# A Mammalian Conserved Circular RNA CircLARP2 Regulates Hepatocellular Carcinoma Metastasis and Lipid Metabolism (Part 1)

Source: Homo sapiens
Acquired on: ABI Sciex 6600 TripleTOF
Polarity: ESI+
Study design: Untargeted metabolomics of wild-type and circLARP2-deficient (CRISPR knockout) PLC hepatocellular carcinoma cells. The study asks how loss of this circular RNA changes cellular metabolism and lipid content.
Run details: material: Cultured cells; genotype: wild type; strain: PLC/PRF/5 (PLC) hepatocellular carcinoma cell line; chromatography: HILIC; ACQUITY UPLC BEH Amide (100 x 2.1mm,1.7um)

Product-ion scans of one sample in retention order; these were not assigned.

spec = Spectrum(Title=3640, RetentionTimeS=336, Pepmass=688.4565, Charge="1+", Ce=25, mz_array=[80.9483,89.0600,90.9771,128.0947,133.0858,193.1004,216.1131,220.9354,241.8261,288.9212,356.0747,592.7419], intensity_array=[43,47,67,35,65,37,47,43,34,100,35,39])

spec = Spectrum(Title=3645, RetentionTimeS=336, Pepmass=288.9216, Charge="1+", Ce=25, mz_array=[90.9770,220.9341], intensity_array=[100,59])

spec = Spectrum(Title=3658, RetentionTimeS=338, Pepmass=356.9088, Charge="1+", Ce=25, mz_array=[90.9770,158.9635,220.9341,288.9214], intensity_array=[55,3,100,43])

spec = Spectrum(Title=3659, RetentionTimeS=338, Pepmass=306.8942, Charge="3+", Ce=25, mz_array=[90.9770,158.9641,216.8991,238.9068,260.8886,289.1800], intensity_array=[100,9,8,20,7,8])

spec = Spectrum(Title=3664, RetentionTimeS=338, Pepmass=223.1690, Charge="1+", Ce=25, mz_array=[79.0548,81.0703,85.0653,90.9769,93.0702,95.0498,95.0859,97.0080,97.0653,99.0806,107.0857,109.1014,121.1012,131.0855,133.1013,135.0804,147.1168,155.1431,159.9690,163.1116,163.1478,164.9200,182.9023,187.1481,200.9724,205.1232,205.1584,223.1676], intensity_array=[11,16,10,18,13,11,21,14,13,12,15,15,27,12,10,17,11,11,11,13,13,15,10,27,14,14,31,100])

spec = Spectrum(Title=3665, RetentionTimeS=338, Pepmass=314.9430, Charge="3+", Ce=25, mz_array=[80.9482,90.9769,95.0862,96.9220,121.1010,139.1118,149.0955,157.1220,164.9205,167.1064,185.1171,203.1274,222.9050,224.9207,232.8902,242.9306,246.8596,246.9453,250.9003,259.1901,264.8697,268.9111,273.9161,280.2364,286.9202,291.9269,298.2448,310.9575], intensity_array=[9,16,4,4,10,20,5,8,5,4,12,88,4,5,10,5,4,13,75,56,5,100,12,16,5,10,18,5])

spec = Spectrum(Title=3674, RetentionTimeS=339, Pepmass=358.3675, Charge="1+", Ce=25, mz_array=[80.9481,82.9451,90.9770,94.9703,116.0533,139.9524,161.0182,168.9634,215.9727,220.9344,221.9377,222.8810,225.7481,248.8980,280.0841,289.9255,290.0058,290.9768,298.8780,298.9216,330.8932,339.9068,340.3569,358.3676], intensity_array=[2,1,6,1,1,1,1,2,1,2,1,1,1,1,1,1,1,1,4,1,1,1,1,100])

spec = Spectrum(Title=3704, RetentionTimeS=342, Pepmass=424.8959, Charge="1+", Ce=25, mz_array=[90.9769,96.9219,158.9637,220.9341,226.9507,288.9213,328.8622,356.8480,374.8601], intensity_array=[62,3,3,100,3,70,3,4,3])

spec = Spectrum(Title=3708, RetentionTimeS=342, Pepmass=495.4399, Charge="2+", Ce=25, mz_array=[80.9482,81.0699,83.0856,85.1012,90.9767,95.0858,97.1012,109.1012,123.1164,183.1737,211.2043,214.5795,220.9333,239.2361,318.7910,319.7982,327.0753,336.8020,359.8176,369.8001,377.8418,383.1411,395.8519,436.8894,439.2027,477.4810,477.9136,495.4380], intensity_array=[4,6,7,9,8,17,4,12,6,12,4,6,4,7,28,7,3,34,6,5,5,11,9,12,35,4,4,100])

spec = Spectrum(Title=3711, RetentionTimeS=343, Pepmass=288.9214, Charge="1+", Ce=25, mz_array=[90.9769,220.9340], intensity_array=[100,60])

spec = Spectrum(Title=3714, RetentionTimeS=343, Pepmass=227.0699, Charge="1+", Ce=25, mz_array=[84.9601,90.9769,125.9862,143.9966,158.9639,163.0273], intensity_array=[16,100,7,13,17,4])

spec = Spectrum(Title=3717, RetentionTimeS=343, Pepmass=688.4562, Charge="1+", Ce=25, mz_array=[89.0602,90.9770,91.0858,117.1004,124.0405,133.0857,184.0717,262.9207,284.0494,288.9218,301.8102], intensity_array=[88,100,37,54,37,62,48,64,39,95,59])

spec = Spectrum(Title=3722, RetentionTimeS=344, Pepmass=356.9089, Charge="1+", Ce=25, mz_array=[90.9769,220.9340,288.9211], intensity_array=[59,100,44])

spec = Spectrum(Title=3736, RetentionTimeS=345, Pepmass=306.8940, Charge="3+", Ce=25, mz_array=[90.9769,158.9638,216.8992,238.9069,260.8873,275.2010,289.1806], intensity_array=[100,9,7,20,7,3,7])

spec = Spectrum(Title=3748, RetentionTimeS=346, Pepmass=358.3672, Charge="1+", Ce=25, mz_array=[80.9480,90.9770,95.0860,116.0528,161.0183,168.9630,170.9577,220.9340,221.9376,289.9266,290.0088,298.8765,298.9200,301.8081,316.8875,330.8940,339.8993,340.3558,358.3672], intensity_array=[2,5,1,1,1,2,1,2,1,1,1,4,1,1,1,1,1,1,100])

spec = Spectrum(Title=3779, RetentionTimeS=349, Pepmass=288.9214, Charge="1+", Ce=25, mz_array=[90.9769,220.9340], intensity_array=[100,60])

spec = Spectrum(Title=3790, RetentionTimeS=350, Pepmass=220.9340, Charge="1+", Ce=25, mz_array=[90.9769], intensity_array=[100])

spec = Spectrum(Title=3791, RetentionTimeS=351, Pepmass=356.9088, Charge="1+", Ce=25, mz_array=[90.9769,158.9637,220.9339,288.9212], intensity_array=[59,5,100,48])

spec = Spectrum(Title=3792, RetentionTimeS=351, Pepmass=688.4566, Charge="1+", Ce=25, mz_array=[80.9483,89.0601,90.9769,124.9550,133.0858,133.1004,141.8273,176.9153,184.2069,220.9327,288.9228,301.8067,363.0252,380.1523,406.7528], intensity_array=[83,100,98,43,93,46,41,50,46,51,78,75,58,49,53])

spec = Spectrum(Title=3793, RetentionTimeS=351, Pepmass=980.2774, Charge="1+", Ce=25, mz_array=[90.9769,91.0575,149.0440,167.0546,167.1047,193.0114,215.0168,221.0843,225.0423,239.0940,281.0516,285.0079,288.9215,295.1050,299.0614,344.9734,355.0692,359.0277,415.0338,429.0879,503.1090], intensity_array=[13,10,12,34,8,8,22,15,35,65,12,16,10,8,100,13,76,72,21,35,12])

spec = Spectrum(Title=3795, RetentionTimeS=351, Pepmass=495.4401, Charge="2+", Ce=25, mz_array=[81.0696,83.0853,85.1011,90.9763,95.0859,97.1008,109.1012,123.1159,183.1737,184.0717,239.2345,288.9193,318.7915,319.7971,336.8019,337.8070,354.8106,359.8148,377.8376,383.1392,387.8067,395.8521,436.8889,439.2020,454.9035,477.4778,478.4654,495.4331], intensity_array=[6,7,7,9,16,5,12,7,12,4,5,4,30,9,42,4,4,9,8,13,3,14,14,35,4,15,4,100])

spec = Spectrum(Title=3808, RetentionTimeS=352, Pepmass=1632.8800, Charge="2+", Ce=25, mz_array=[180.3630,206.9181,276.7488,308.0917,317.7110,362.3454,391.4293,437.2241,1172.0214,2187.1555], intensity_array=[60,62,64,52,61,63,63,100,66,71])

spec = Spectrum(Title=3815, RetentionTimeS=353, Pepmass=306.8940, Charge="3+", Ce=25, mz_array=[90.9769,158.9639,216.8988,238.9069,260.8885,289.1793], intensity_array=[100,9,9,19,8,8])

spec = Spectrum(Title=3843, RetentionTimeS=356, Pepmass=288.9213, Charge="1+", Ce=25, mz_array=[90.9769,220.9340], intensity_array=[100,60])

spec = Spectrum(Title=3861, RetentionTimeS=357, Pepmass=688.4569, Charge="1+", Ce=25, mz_array=[78.9954,89.0604,90.9769,133.0860,220.9366,262.9224,280.8927,288.9207,354.1951,357.0659,393.2577,431.0887,604.7427,672.7233], intensity_array=[34,97,69,100,52,63,45,93,45,40,38,46,45,46])

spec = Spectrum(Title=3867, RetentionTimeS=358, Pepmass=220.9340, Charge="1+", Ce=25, mz_array=[90.9769], intensity_array=[100])

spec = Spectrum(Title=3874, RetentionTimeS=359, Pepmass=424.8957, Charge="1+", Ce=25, mz_array=[80.9480,90.9769,95.0857,96.9219,158.9637,220.9340,288.9212,356.8463,374.8585], intensity_array=[3,55,3,3,4,100,74,4,3])

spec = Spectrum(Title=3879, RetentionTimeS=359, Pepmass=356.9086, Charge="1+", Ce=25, mz_array=[90.9769,158.9639,220.9339,288.9212], intensity_array=[60,4,100,47])

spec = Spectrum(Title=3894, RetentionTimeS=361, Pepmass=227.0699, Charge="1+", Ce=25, mz_array=[84.9600,90.9769,125.9862,143.9964,158.9636,163.0273], intensity_array=[15,100,7,13,17,4])

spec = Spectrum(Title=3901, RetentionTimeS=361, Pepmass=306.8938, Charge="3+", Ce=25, mz_array=[90.9769,158.9639,216.8993,238.9068,260.8888,289.1794], intensity_array=[100,8,9,21,9,9])

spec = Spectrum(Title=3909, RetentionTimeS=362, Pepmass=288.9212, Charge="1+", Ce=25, mz_array=[90.9769,220.9339], intensity_array=[100,61])

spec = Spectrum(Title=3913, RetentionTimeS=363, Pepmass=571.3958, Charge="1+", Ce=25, mz_array=[80.9480,89.0601,90.9767,133.0853,133.9653,151.1723,203.0513,220.9341,268.8405,288.9217,350.8926,441.2941,469.8004,474.9169,487.8114,571.3954], intensity_array=[1,1,2,2,1,1,1,1,1,2,2,1,1,1,1,100])

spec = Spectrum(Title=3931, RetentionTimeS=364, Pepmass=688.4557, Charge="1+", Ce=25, mz_array=[80.9482,89.0599,90.9769,104.1076,133.0854,133.1011,213.7857,213.8073,262.9224,280.8956,288.9208,299.0562,336.1887,357.0660,361.0256,470.2493,508.9067,515.2996,552.3376,657.6273], intensity_array=[32,80,39,42,54,90,62,66,40,37,56,46,30,35,38,30,38,33,100,33])

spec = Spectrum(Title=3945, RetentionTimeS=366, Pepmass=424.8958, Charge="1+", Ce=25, mz_array=[90.9769,95.0858,113.0599,133.0861,220.9339,288.9211,356.8465,357.1485], intensity_array=[54,6,4,3,100,74,4,3])

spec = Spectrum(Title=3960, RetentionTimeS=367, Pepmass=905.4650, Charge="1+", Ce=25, mz_array=[367.1951,503.1859,521.1998], intensity_array=[3,100,7])

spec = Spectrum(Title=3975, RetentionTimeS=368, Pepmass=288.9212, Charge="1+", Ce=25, mz_array=[90.9769,220.9340], intensity_array=[100,59])

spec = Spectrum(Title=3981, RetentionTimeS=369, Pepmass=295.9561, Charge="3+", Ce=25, mz_array=[80.9483,90.9769,109.1010,228.0363,261.2567,278.2181,279.2316,279.2672], intensity_array=[5,100,3,8,7,7,4,10])

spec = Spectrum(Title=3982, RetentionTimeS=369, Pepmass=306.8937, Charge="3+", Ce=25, mz_array=[90.9770,158.9638,216.8990,238.9070,260.8885,275.1996,289.1791], intensity_array=[100,8,8,20,7,3,8])

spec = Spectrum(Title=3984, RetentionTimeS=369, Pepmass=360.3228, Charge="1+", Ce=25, mz_array=[360.3226], intensity_array=[100])

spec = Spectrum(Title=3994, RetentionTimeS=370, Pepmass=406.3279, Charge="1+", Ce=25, mz_array=[80.9481,90.9769,360.3228,378.3212,396.3314,406.3231], intensity_array=[3,9,64,26,25,100])

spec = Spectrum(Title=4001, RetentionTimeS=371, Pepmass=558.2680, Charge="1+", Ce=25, mz_array=[90.9769,140.1425,220.9341,360.3229,512.2628], intensity_array=[84,3,100,40,5])

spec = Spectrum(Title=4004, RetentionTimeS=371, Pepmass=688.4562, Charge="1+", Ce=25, mz_array=[80.9480,82.9451,89.0602,90.9770,133.0853,184.0726,220.9345,265.1991,282.9038,288.9236,350.8927,361.0261,394.2982,519.4969,541.9169], intensity_array=[21,23,47,59,39,100,32,18,69,23,95,24,25,25,19])

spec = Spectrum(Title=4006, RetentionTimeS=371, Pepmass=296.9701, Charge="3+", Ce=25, mz_array=[80.9482,81.0705,83.0858,90.9770,95.0859,98.9194,100.0760,109.1010,121.1011,135.1165,141.1271,149.1322,169.1586,183.1741,214.9176,232.9276,233.2260,243.2102,250.9382,251.2359,255.9434,256.2631,261.2207,262.2604,274.9746,279.2312,280.2697,299.0619], intensity_array=[25,9,7,31,12,5,10,9,9,9,6,5,11,9,16,76,10,13,40,11,9,29,20,13,5,100,14,6])

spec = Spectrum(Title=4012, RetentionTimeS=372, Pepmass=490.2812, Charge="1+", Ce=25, mz_array=[360.3228], intensity_array=[100])

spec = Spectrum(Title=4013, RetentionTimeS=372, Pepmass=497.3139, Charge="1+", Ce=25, mz_array=[90.9767,184.0729,253.1115,318.7906,336.8011,337.8029,391.2538,392.2604,393.2705,405.2317,407.2458,409.2627,410.2703,423.2427,437.2209,438.2655,451.3022,469.3209], intensity_array=[6,3,3,3,5,5,18,6,3,7,4,37,100,8,3,49,5,15])

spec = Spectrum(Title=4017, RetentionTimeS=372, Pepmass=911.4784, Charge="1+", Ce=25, mz_array=[509.2029,911.4786], intensity_array=[100,54])

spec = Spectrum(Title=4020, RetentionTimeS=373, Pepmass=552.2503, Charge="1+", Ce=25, mz_array=[89.0599,104.1071,214.9172,232.9277,250.9382,255.9436,273.9536,274.9750,292.9843,440.2047,496.2674,506.2455,524.2562,552.2495], intensity_array=[4,3,24,100,58,15,6,4,4,3,11,9,79,10])

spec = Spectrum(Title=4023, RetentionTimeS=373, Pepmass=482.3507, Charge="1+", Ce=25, mz_array=[89.0600,90.9770,133.0856,283.1749,318.7908,336.8016,360.3230,363.7891,376.2873,381.7992,394.2988,395.2636,404.8162,422.2931,422.8404,440.8501,441.2945,463.3177,482.3566], intensity_array=[3,4,3,5,6,8,15,22,17,32,41,4,6,100,5,4,6,7,6])

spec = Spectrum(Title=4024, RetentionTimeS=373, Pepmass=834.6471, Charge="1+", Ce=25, mz_array=[86.0969,184.0730,239.0959,283.1231,293.1427,299.0612,355.0702,357.0688,360.3242,391.2523,393.2688,405.2321,407.2473,409.2632,410.2708,423.2411,432.2803,437.2187,438.2654,451.3112,455.2778,464.2674,469.3219,496.2368,497.2398,728.5860,764.6106,792.6018], intensity_array=[5,100,7,5,6,5,7,5,10,97,6,20,7,95,25,53,7,23,13,6,5,5,26,10,15,15,6,8])

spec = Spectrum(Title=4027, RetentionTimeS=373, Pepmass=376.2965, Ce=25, mz_array=[80.9482,90.9769,121.8646,126.8474,152.1006,220.9348,241.2765,243.1602,263.0849,264.0856,273.8650,308.8643,308.9138,319.1440,320.1494,374.2705], intensity_array=[11,100,9,9,9,12,13,10,12,13,12,10,15,22,93,18])

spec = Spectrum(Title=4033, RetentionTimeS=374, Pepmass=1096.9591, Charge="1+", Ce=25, mz_array=[376.2880,394.2986,422.2931,463.3204,482.3521], intensity_array=[5,12,100,6,3])
